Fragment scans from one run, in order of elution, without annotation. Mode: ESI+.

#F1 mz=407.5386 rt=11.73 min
145.107 5
175.002 16
215.135 13
216.133 3
265.037 3
267.070 6
269.084 3
363.281 5
389.170 100
390.224 18
391.213 8

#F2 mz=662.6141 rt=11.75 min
241.159 5
257.201 6
259.150 11
275.171 7
277.245 35
278.183 7
293.237 35
294.225 9
295.214 19
296.222 5
336.138 8
339.229 11
347.158 3
349.255 28
350.244 5
351.208 9
365.243 12
367.238 91
368.250 22
369.286 11
370.238 3
383.255 4
385.239 33
386.247 9
387.222 4
483.276 7
491.332 3
523.319 6
543.310 4
549.266 4
607.360 4
625.410 20
626.426 8
643.355 100
644.341 31
645.404 6

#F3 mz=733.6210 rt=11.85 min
209.215 12
215.122 10
225.048 10
227.144 14
229.111 15
251.060 9
253.152 9
265.236 15
267.287 20
321.290 19
337.288 17
347.205 11
349.254 12
359.209 11
361.188 22
365.178 30
367.223 100
369.181 10
389.137 10
407.147 12
429.147 11
476.351 10
483.335 14
579.391 15
581.302 42
620.253 12
638.493 12
661.334 9
669.765 12
687.415 37
688.419 23
697.398 11
715.339 58
715.666 11
716.393 26
717.306 10

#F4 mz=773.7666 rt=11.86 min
389.210 54
390.189 18
407.222 100
408.236 34
410.272 3
729.473 3

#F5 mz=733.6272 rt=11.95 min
223.116 15
227.144 24
228.141 12
251.155 13
253.158 16
307.253 17
321.215 21
323.246 16
333.260 12
349.146 20
365.280 17
367.233 95
368.210 26
405.184 21
407.283 24
419.265 16
420.168 19
421.343 12
562.276 12
579.325 25
581.305 28
582.339 13
589.316 12
615.354 23
669.462 19
671.469 15
687.450 32
697.367 40
698.377 33
713.403 69
714.427 46
715.414 100
716.364 48
716.550 12
717.449 18
731.325 15

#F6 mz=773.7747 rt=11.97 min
389.239 12
405.205 100
406.217 25
407.228 17
753.389 6
754.420 4

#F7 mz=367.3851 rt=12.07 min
119.126 7
145.156 10
147.140 10
151.108 13
157.101 13
159.139 11
161.168 11
171.098 7
173.139 10
185.201 9
187.120 10
211.167 8
213.168 8
215.177 59
216.165 9
225.155 20
227.152 100
228.197 27
229.191 32
237.176 8
239.202 8
241.148 8
251.140 17
253.137 20
255.151 9
265.169 12
267.228 20
268.203 25
269.173 14
271.137 13
297.141 9
307.186 12
311.215 12
321.206 61
322.254 14
349.255 21

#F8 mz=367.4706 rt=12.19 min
145.127 6
147.083 7
151.039 9
157.073 11
159.142 11
173.100 8
185.131 7
187.161 14
197.106 7
211.174 6
213.136 6
215.180 42
223.092 6
225.133 18
227.166 100
228.187 21
229.167 30
237.193 7
239.163 7
243.176 7
251.146 9
253.198 10
255.153 11
265.172 9
267.191 11
268.163 22
269.188 11
271.103 8
279.214 15
283.157 6
297.131 11
307.213 14
311.164 8
321.237 47
322.215 10
349.211 23

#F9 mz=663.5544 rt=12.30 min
211.100 3
215.131 4
235.201 6
243.216 4
257.097 3
261.164 5
277.209 5
279.191 14
280.175 5
295.209 17
297.158 14
298.222 4
321.318 4
339.312 8
349.203 27
350.222 7
365.265 6
367.228 100
368.206 21
369.205 6
385.199 48
386.256 10
387.252 4
391.234 3
409.257 3
483.198 9
484.263 5
543.283 5
603.297 20
604.294 4
609.302 3
627.392 16
628.312 5
645.423 38
646.427 19

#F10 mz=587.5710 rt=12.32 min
293.086 19
293.865 6
294.131 4
295.077 9
311.132 9
315.138 5
333.170 26
334.041 7
334.225 5
363.164 16
364.162 7
367.177 4
393.184 12
423.215 42
424.242 7
527.294 100
528.295 35
529.226 8
569.008 4
569.344 12
570.209 3

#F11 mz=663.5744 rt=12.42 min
277.247 19
279.237 16
295.259 33
297.225 23
339.207 15
349.263 36
350.233 10
367.234 100
368.224 24
369.255 11
385.221 53
386.213 15
405.172 17
425.297 41
481.242 9
483.237 19
489.341 12
543.298 44
544.388 11
551.297 33
552.292 12
578.295 16
590.369 10
603.257 44
604.260 18
607.266 27
608.340 14
617.382 11
625.296 10
627.384 30
628.455 13
629.220 14
644.247 25
645.395 62
646.288 38
661.366 66

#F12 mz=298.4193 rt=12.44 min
131.053 14
134.959 17
158.147 56
163.147 17
172.971 15
177.116 26
183.053 16
185.095 24
187.105 21
195.022 19
199.086 25
211.115 23
212.084 17
223.260 57
224.053 18
227.024 56
237.136 29
238.026 20
240.984 15
255.220 65
259.866 16
268.929 14
269.182 16
278.136 66
279.271 100
280.079 36
296.116 35

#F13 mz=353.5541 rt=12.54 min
125.087 22
137.084 8
147.147 17
165.986 14
181.177 7
189.114 14
195.048 11
209.210 23
218.147 12
222.084 12
226.146 13
227.240 11
232.116 13
255.116 23
257.990 6
264.116 10
265.177 8
270.084 17
271.958 5
278.272 17
284.272 9
297.054 6
307.178 18
309.303 14
316.023 23
317.365 11
319.303 20
326.271 7
333.236 9
334.086 29
335.197 100
336.062 15
336.374 7

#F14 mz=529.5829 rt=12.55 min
177.070 6
179.067 22
181.053 4
207.099 11
221.090 11
235.084 31
236.110 81
237.128 23
253.048 6
298.187 3
305.166 25
306.217 5
315.155 14
316.134 7
317.163 14
333.173 65
334.114 8
347.147 3
365.214 100
366.283 17
367.177 3
411.251 15
420.241 4
451.299 28
467.286 4
469.270 93
470.238 25
487.532 5
491.288 15
492.316 16
493.205 3
495.243 13
495.483 6
510.451 5
511.246 11
512.391 6

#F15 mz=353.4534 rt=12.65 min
113.116 15
157.053 12
163.022 12
187.084 13
193.023 21
219.084 11
224.022 11
251.079 12
257.115 11
266.303 12
278.116 20
281.037 26
284.960 11
293.168 22
294.295 32
306.217 16
307.240 11
308.241 25
309.294 17
317.135 15
324.279 24
334.068 100
335.161 59
335.411 28
337.147 17
340.866 17

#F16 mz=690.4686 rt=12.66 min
218.089 7
221.043 4
225.120 4
232.106 17
336.129 71
337.151 9
350.147 100
351.193 15
354.224 8
368.159 13
369.144 5
410.165 9
411.300 5
447.308 4
463.238 33
464.181 4
477.287 20
481.211 5
549.205 5
556.553 4
563.267 86
564.209 20
571.305 11
572.402 7
576.256 5
577.237 66
578.293 6
631.520 6
642.877 5
653.151 5
655.531 4
656.476 4
671.470 7
672.440 10
673.358 11
688.447 9

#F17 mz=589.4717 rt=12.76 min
179.965 4
181.056 8
235.127 7
266.044 6
277.061 4
293.108 35
294.082 18
295.118 24
311.081 17
335.215 46
336.203 10
363.160 34
364.183 6
423.181 100
424.234 12
511.271 16
512.273 6
529.282 55
530.261 19
571.318 12
572.239 4

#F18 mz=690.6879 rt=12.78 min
293.077 14
333.326 16
336.156 37
350.161 86
351.191 20
419.050 24
455.284 14
461.204 25
463.259 36
477.225 30
519.421 14
521.283 13
525.240 14
563.290 100
571.335 47
573.257 17
577.266 41
578.275 28
589.929 18
609.361 14
625.294 21
626.436 27
627.035 22
628.234 32
643.344 21
646.396 16
646.620 16
647.401 14
653.145 22
653.382 16
670.552 14
670.989 29
671.322 26
672.383 41
673.464 26
674.142 13

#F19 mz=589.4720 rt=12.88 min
180.022 5
181.056 15
235.061 8
236.178 3
251.170 4
265.804 4
293.062 21
294.087 10
295.103 6
296.170 4
311.142 11
335.207 43
336.151 4
363.191 25
411.337 19
423.206 77
424.179 10
511.228 9
512.339 4
529.277 100
530.281 26
531.364 7
547.135 3
553.310 28
553.478 4
554.269 8
570.388 4
571.338 12

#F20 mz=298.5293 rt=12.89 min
100.085 17
117.116 15
143.084 73
152.053 18
157.020 37
161.173 26
169.084 14
173.138 50
175.053 19
196.147 24
198.963 15
199.928 41
201.088 36
211.053 13
214.115 14
215.959 32
227.084 21
229.083 14
233.116 17
238.211 18
240.999 41
251.177 67
254.053 44
255.209 28
257.116 33
261.116 23
263.272 16
264.209 25
268.249 27
270.336 38
278.160 21
279.119 100
280.186 48

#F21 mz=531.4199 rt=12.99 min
179.030 12
221.122 9
235.093 23
236.106 81
237.123 27
253.116 18
254.103 4
301.114 3
305.170 37
306.224 11
317.223 22
318.208 7
319.175 11
335.204 98
336.160 17
365.180 100
366.185 17
453.365 13
454.259 4
471.311 78
472.269 21
513.341 7

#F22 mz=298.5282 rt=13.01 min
123.081 14
133.076 13
135.178 13
145.136 17
150.115 13
159.116 16
173.897 14
177.114 13
187.130 45
193.203 14
195.053 27
199.128 14
200.105 16
201.127 48
204.132 27
211.169 11
213.121 39
215.100 16
223.124 36
227.201 11
228.147 17
229.178 11
241.051 26
242.116 22
243.132 14
248.084 29
253.022 15
254.176 36
257.036 29
271.150 17
276.897 14
278.265 65
279.153 100
279.337 22
280.145 19
281.212 16

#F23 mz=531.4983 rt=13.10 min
152.991 4
179.015 5
207.127 5
208.093 6
220.164 4
221.098 9
235.102 8
236.106 100
237.112 18
253.158 8
305.191 14
306.173 4
317.129 12
318.173 12
319.046 6
335.194 55
336.206 15
347.254 8
365.220 58
366.253 19
450.330 3
453.245 9
453.417 5
471.296 94
472.379 14
513.380 11

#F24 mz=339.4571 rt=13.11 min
109.125 4
112.954 4
125.011 5
143.101 4
149.178 6
153.089 5
155.180 3
157.102 6
171.115 5
177.150 3
181.155 6
185.124 5
191.167 7
195.170 5
199.136 4
205.153 3
209.153 4
213.152 6
219.177 4
227.115 8
237.165 5
241.151 10
255.208 9
269.195 6
283.123 5
303.306 36
304.306 9
321.280 100
322.296 28

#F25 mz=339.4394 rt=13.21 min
124.147 5
155.111 17
156.084 4
157.016 4
175.115 4
181.116 5
193.110 9
200.240 4
209.058 9
215.147 4
219.213 12
223.183 8
227.228 10
236.966 5
237.168 4
241.265 11
255.175 15
257.179 6
267.186 5
281.086 5
293.132 10
295.154 4
296.931 5
303.281 29
304.214 4
321.278 100
322.215 8
336.872 4

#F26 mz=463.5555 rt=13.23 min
253.998 5
274.120 8
296.239 6
303.338 7
305.234 7
313.320 5
319.208 15
335.192 13
337.087 12
353.358 5
355.167 100
356.184 23
361.335 7
365.836 6
375.352 8
379.273 9
383.238 10
391.091 6
401.113 8
403.140 6
404.326 6
405.207 9
417.221 9
418.161 8
419.353 6
421.389 13
424.867 5
427.317 8
429.406 7
436.313 7
444.283 17
445.259 39
446.295 22
447.253 9
450.993 5
458.435 7

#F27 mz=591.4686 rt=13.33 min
179.954 5
181.108 4
265.947 6
293.079 36
293.715 5
294.073 16
295.114 21
309.231 3
311.151 17
312.008 3
337.235 43
338.245 5
363.174 27
364.101 10
423.174 100
424.211 37
513.366 7
514.249 4
531.319 40
532.306 12
573.207 5

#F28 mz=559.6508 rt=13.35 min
239.021 4
439.345 100
440.321 24
471.145 4
479.288 30
480.151 3

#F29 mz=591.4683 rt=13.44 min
180.064 5
181.141 13
235.110 4
293.087 35
293.677 5
293.946 10
294.124 5
295.114 19
309.207 4
311.154 23
319.110 3
337.187 27
363.160 37
364.261 4
407.204 4
423.198 100
424.250 18
447.311 7
461.300 4
513.330 7
531.343 41
532.281 9
572.312 4
573.228 7
573.458 4
574.351 4
574.902 3
589.359 6

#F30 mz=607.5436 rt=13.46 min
222.129 13
309.361 27
343.250 15
347.032 16
348.111 19
353.327 15
373.151 20
375.084 58
376.129 21
433.236 15
461.233 22
462.313 16
463.328 59
467.290 23
476.353 16
477.331 20
478.274 15
491.206 14
525.372 14
532.449 41
533.454 22
535.282 18
551.319 14
561.219 32
562.132 20
563.218 30
565.104 18
571.269 14
579.233 100
580.297 96
581.298 30
588.428 45
589.206 65
590.185 22
591.207 38
605.333 99

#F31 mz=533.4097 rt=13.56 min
177.173 3
179.050 31
221.119 11
235.130 22
236.114 89
237.141 22
253.139 20
254.175 3
305.173 31
306.148 6
319.223 13
320.195 5
321.287 6
337.191 97
338.228 13
365.194 100
366.206 26
455.345 6
473.307 47
474.333 13
515.321 4
531.347 5

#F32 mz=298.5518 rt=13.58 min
107.147 35
111.110 72
125.164 52
126.084 76
143.178 25
145.023 36
147.116 34
149.081 35
157.042 21
158.084 46
159.054 20
169.053 73
169.990 27
175.022 25
178.021 81
181.115 30
187.175 69
197.028 26
209.177 26
211.064 100
225.147 31
227.085 37
237.084 60
240.960 51
253.054 38
254.116 60
255.205 22
261.147 30
268.279 38
278.875 39
279.182 80
280.155 31
280.304 22
281.201 53
282.145 74
296.116 57

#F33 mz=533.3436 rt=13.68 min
179.018 10
181.084 3
207.058 6
221.091 13
235.080 24
236.112 100
237.086 25
237.192 4
253.098 14
305.182 22
319.155 8
321.151 3
337.214 40
338.201 12
347.366 3
365.206 92
366.169 10
389.134 7
407.242 3
409.241 3
420.324 4
428.389 5
433.354 3
447.320 6
455.387 5
473.320 53
474.284 8
475.311 4
497.179 3
515.236 5
515.390 4
517.055 4
517.274 6
531.443 9

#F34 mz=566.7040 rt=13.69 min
341.289 50
342.155 7
359.281 3
385.796 8
386.294 4
386.796 3
387.228 100
387.725 25
388.207 43
388.738 19
389.211 9
433.180 6
435.336 3
507.210 8
509.264 4

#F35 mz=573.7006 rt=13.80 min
208.994 25
257.241 29
259.210 42
265.240 21
291.069 18
293.084 24
306.142 24
315.147 20
349.117 74
356.172 21
366.834 19
393.199 36
397.303 22
412.232 25
415.366 18
424.303 18
426.297 32
427.084 24
451.366 25
455.365 26
486.398 20
487.537 20
497.054 32
512.372 38
516.241 23
518.241 21
529.336 52
529.499 47
529.758 26
538.451 57
554.449 55
555.198 37
556.436 100
556.587 47
557.523 31
558.382 39

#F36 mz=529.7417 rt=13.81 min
225.116 39
270.260 49
271.245 41
285.210 27
305.116 39
313.240 28
358.928 30
359.337 30
367.116 63
369.369 35
370.334 35
371.428 34
383.220 51
387.123 42
399.334 42
406.208 38
421.116 52
424.243 89
447.158 36
455.293 38
460.741 45
470.210 37
471.254 28
484.237 49
489.680 51
495.306 36
507.201 48
509.039 34
509.500 71
510.332 100
510.611 27
511.145 54
511.680 32
514.397 40
525.283 45
527.377 72

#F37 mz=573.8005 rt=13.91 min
247.178 5
276.328 11
280.240 25
293.028 19
319.118 5
331.184 7
364.211 5
370.191 9
376.349 6
384.158 6
394.363 7
399.250 6
416.422 6
431.355 7
434.992 6
455.293 14
456.271 9
461.260 14
481.004 6
493.089 6
495.240 7
509.159 5
510.369 9
526.416 6
529.198 10
529.428 10
536.212 6
536.486 16
538.536 65
539.204 7
539.460 21
554.324 11
555.077 7
555.353 14
556.481 100
557.447 60

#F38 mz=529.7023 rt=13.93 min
171.178 20
254.209 18
277.264 24
285.241 15
285.991 27
342.270 27
360.350 100
361.362 46
387.218 19
388.259 19
392.481 16
397.215 15
411.298 25
412.366 30
415.241 23
418.052 19
419.159 19
427.263 19
445.270 17
446.834 16
449.297 15
465.265 15
466.293 16
471.289 21
473.345 29
484.202 23
485.183 30
485.424 18
486.523 20
494.258 22
500.304 22
510.189 24
511.118 18
511.328 32
512.298 44
513.303 39

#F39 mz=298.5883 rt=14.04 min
107.115 25
113.084 81
117.084 32
139.040 56
143.006 47
144.928 39
147.112 43
173.020 61
185.116 49
189.209 30
200.022 85
204.115 22
211.983 32
216.084 40
217.930 60
226.176 56
227.147 58
227.990 100
241.959 47
243.173 33
251.084 57
253.053 25
265.053 46
271.240 37
280.212 94
282.865 67

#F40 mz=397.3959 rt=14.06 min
145.092 30
147.101 29
159.073 41
171.121 25
173.075 22
179.169 26
183.041 40
187.131 27
199.140 52
225.065 18
241.014 29
243.129 25
251.215 22
252.157 41
255.176 30
261.228 20
269.145 78
270.109 20
275.095 24
285.147 30
293.192 38
297.305 22
307.181 30
310.383 24
311.244 100
312.257 56
336.132 22
337.184 27
351.263 21
353.300 21
367.105 20
373.688 20
377.304 85
378.315 58
379.304 34
380.311 28

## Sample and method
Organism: Fungi
Acquired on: amaZon X
Preparation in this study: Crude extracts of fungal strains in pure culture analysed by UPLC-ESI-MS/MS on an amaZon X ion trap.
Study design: Crude extracts of many fungal strains isolated from plant root endosphere were profiled by UPLC-ESI-MS/MS for chemotaxonomy. Each run is a different strain in pure culture.
This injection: setting: root endosphere isolate; material: crude extract of pure fungal culture; method: UPLC-ESI-MS/MS, amaZon X
Title: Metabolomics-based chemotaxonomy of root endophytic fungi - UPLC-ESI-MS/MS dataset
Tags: Endophytes, Fungi
